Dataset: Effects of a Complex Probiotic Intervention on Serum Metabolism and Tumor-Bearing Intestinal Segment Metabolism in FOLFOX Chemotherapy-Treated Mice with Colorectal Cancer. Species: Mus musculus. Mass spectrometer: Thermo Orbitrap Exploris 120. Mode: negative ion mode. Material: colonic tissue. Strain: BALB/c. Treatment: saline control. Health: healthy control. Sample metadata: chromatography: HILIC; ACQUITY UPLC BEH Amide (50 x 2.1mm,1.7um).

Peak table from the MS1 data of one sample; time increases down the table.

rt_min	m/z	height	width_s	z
1.26	930.259	1.2e5	13	-
1.26	200.998	1.1e5	11	-
1.27	329.084	3.1e5	5	-
1.27	838.503	2.7e5	13	-
1.27	1077.516	1.8e5	11	-
1.27	977.349	1.7e5	11	-
1.27	943.344	1.4e5	4	-
1.27	1158.022	1.3e5	13	-
1.27	931.758	1.1e5	13	2
1.27	766.001	1.1e5	13	-
1.27	341.205	1.0e5	10	-
1.28	945.007	4.1e5	14	-
1.28	945.257	1.7e5	12	-
1.30	317.224	3.5e5	18	-
1.30	943.509	2.9e5	13	-
1.30	1079.014	1.7e5	13	-
1.30	1077.016	1.5e5	12	1
1.30	1104.517	1.5e5	11	2
1.30	291.208	1.2e5	17	-
1.31	945.507	3.2e5	13	-
1.31	892.002	1.1e5	4	-
1.33	363.208	1.5e5	13	-
1.34	196.028	1.2e6	2	1
1.34	339.208	3.1e5	13	-
1.34	315.208	1.9e5	17	-
1.35	255.047	7.6e5	3	-
1.35	323.123	5.1e5	2	-
1.35	567.298	4.2e5	3	-
1.35	236.092	4.0e5	3	-
1.35	565.282	2.7e5	2	-
1.35	153.868	1.8e5	43	-
1.35	413.162	1.5e5	5	-
1.35	415.178	1.3e5	3	-
1.36	405.203	1.4e6	8	1
1.36	369.227	1.4e6	9	1
1.36	71.014	1.4e6	11	-
1.36	221.029	1.3e6	5	-
1.36	288.921	1.1e6	5	-
1.36	191.019	1.1e6	12	-
1.36	189.003	1.0e6	8	-
